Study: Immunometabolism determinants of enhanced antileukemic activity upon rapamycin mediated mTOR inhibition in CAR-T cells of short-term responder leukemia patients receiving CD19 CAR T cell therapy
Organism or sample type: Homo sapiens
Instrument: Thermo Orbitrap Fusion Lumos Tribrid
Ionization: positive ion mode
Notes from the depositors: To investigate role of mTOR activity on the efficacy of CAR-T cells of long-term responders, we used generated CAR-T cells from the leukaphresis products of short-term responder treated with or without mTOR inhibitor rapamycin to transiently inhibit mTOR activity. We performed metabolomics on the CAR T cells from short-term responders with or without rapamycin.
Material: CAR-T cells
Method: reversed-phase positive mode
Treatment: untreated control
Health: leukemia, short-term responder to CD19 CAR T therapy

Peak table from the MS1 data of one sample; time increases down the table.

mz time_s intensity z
371.1012 875 1.4e6 -
299.0620 875 8.8e5 -
363.2194 875 5.7e5 -
415.2323 875 4.8e5 -
100.0137 875 4.8e5 -
281.0512 875 4.8e5 -
445.2416 875 4.7e5 -
194.1176 875 4.0e5 -
407.2427 875 3.7e5 -
425.3263 876 5.6e5 -
357.1521 876 5.5e5 -
464.2490 876 3.1e5 -
482.4568 877 3.9e5 -
512.3064 877 3.8e5 -
493.3514 877 3.7e5 -
760.5845 877 2.0e6 -
549.4163 877 1.2e6 1
785.5884 877 1.0e6 -
780.5536 877 6.5e5 -
335.2582 877 4.9e5 -
169.1223 877 4.8e5 -
423.2748 877 4.6e5 -
489.2307 877 4.5e5 -
730.5386 877 3.8e5 -
421.2609 877 3.8e5 -
480.3088 878 2.1e6 1
758.5691 878 1.4e6 1
808.5833 878 1.2e6 -
389.3052 878 1.1e6 -
465.4302 878 7.8e5 -
768.5534 878 6.4e5 -
565.5668 878 4.1e5 -
548.3070 878 3.7e5 -
386.2533 878 3.7e5 -
263.1640 878 3.6e5 -
271.1906 878 3.2e5 -
461.2360 878 7.6e5 -
101.5087 878 5.4e5 -
465.2846 878 4.0e5 -
111.0440 878 3.8e5 -
283.2632 879 1.0e6 -
265.2528 879 4.5e5 -
435.3472 879 4.5e5 -
369.1522 879 3.6e5 -
122.0994 880 7.9e5 -
365.3050 880 7.7e5 -
453.2479 880 4.5e5 -
100.0133 880 4.2e5 -
351.2895 880 6.9e5 -
497.2359 880 4.9e5 -
465.2464 880 4.5e5 -
471.2580 881 4.9e5 -
367.2478 881 4.1e5 -
299.1855 881 3.6e5 -
321.2425 881 3.6e5 -
281.2112 881 3.5e5 -
337.2375 881 2.9e5 -
337.2739 881 2.1e6 1
369.2999 881 1.1e6 -
391.2830 881 8.4e5 -
395.2775 881 8.2e5 -
527.4032 881 6.0e5 -
430.2436 881 4.2e5 -
414.3581 882 6.8e5 -
480.3354 882 4.8e5 -
559.3096 882 4.3e5 -
533.2570 882 4.3e5 -
366.2122 882 4.1e5 -
514.4109 882 3.0e5 -
194.0093 883 1.4e6 -
196.0055 883 5.1e5 -
850.5950 883 4.4e5 -
470.2595 883 3.9e5 -
508.2755 883 3.6e5 -
475.3402 883 3.0e5 -
761.5883 883 1.0e6 -
393.2997 883 5.8e5 -
333.2789 883 5.2e5 -
178.1227 883 5.1e5 -
828.6035 883 4.8e5 -
221.1174 883 4.7e5 -
323.2945 883 4.1e5 -
414.3215 883 3.9e5 -
854.5827 884 5.7e5 -
511.2516 884 5.2e5 -
478.2650 884 3.7e5 -
224.0565 884 5.0e5 -
407.2432 884 4.3e5 -
421.3309 884 3.8e5 -
522.3275 884 3.7e5 -
500.3945 884 3.6e5 -
430.3163 884 3.6e5 -
107.0855 884 3.5e5 -
766.5322 885 8.6e5 1
393.2286 885 4.5e5 -
555.3145 885 4.3e5 -
359.1680 885 4.0e5 -
287.1486 885 3.9e5 -
307.1529 885 3.6e5 -
403.2320 885 3.3e5 -
226.1592 885 5.9e5 -
810.5569 885 5.6e5 -
453.2097 885 5.5e5 -
295.1158 885 5.4e5 -
550.3227 885 5.0e5 -
505.3896 885 4.6e5 -
420.2233 885 3.1e5 -
450.3064 885 3.1e5 -
299.2584 886 1.7e6 -
813.6845 886 1.2e6 1
281.2476 886 6.7e5 -
100.0134 886 4.3e5 -
227.2008 886 4.2e5 -
451.3418 886 3.9e5 -
485.2360 886 3.6e5 -
788.6082 887 1.2e6 -
722.5048 887 1.2e6 1
370.3316 887 7.3e5 -
233.1539 887 4.1e5 -
787.6694 887 6.8e5 -
435.3093 887 4.9e5 -
488.3584 887 4.8e5 -
406.2802 887 4.2e5 -
481.3145 887 3.8e5 -
456.3684 887 3.7e5 -
359.2061 887 3.7e5 -
678.4786 888 1.1e6 1
111.5217 888 8.7e5 -
480.3089 888 6.4e5 -
323.2582 888 4.9e5 -
496.3120 888 4.6e5 -
464.2492 888 4.5e5 -
197.1536 888 4.4e5 -
520.3121 888 4.3e5 -
158.1540 888 3.9e5 -
217.1048 888 3.4e5 -
1074.3064 888 3.4e5 -
491.3735 888 7.0e5 -
575.3041 888 6.5e5 -
309.1313 888 6.1e5 -
315.1802 888 5.4e5 -
489.2305 888 5.0e5 -
483.2951 888 4.4e5 -
265.1798 888 4.2e5 -
286.1652 888 4.1e5 -
138.0994 888 3.5e5 -
319.2634 888 3.3e5 -
277.1796 888 3.3e5 -
143.9589 889 4.3e5 -
374.2902 889 4.2e5 -
161.0961 890 5.6e5 -
153.1274 890 4.0e5 -
634.4528 890 9.5e5 -
122.1004 890 9.4e5 -
430.3529 890 7.1e5 -
421.3312 890 4.8e5 -
544.4212 890 4.7e5 -
439.2702 890 4.3e5 -
470.2594 890 4.3e5 -
302.1601 890 3.8e5 -
411.3109 890 3.8e5 -
384.3473 891 1.4e6 -
590.4266 891 1.0e6 1
284.9109 891 6.9e5 -
470.3840 891 6.5e5 -
469.2414 891 6.0e5 -
437.2151 891 5.9e5 -
377.3050 891 5.3e5 -
628.1952 891 5.1e5 -
330.1608 891 5.1e5 -
440.3738 891 4.8e5 -
207.0175 891 4.4e5 -
409.3315 891 4.1e5 -
151.1481 891 4.0e5 -
271.1906 891 3.2e5 -
356.3161 891 1.1e6 -
546.4002 891 7.9e5 -
361.2718 891 5.2e5 -
547.4023 891 4.6e5 -
427.1943 891 4.4e5 -
451.2695 891 3.9e5 -
485.2364 891 3.6e5 -
539.1286 892 9.8e5 1
486.3791 892 6.7e5 -
506.2961 892 6.5e5 -
356.0703 892 5.7e5 -
411.2372 892 5.5e5 -
478.2646 892 5.2e5 -
423.2748 892 5.2e5 -
531.4071 892 5.1e5 -
145.1011 892 4.6e5 -
547.2719 892 4.2e5 -
362.2539 892 3.8e5 -
353.3054 892 3.7e5 -
502.3740 893 7.7e5 -
414.3218 893 5.5e5 -
289.1648 893 3.9e5 -
477.3560 893 3.8e5 -
293.2114 893 3.6e5 -
200.2010 893 2.9e5 -
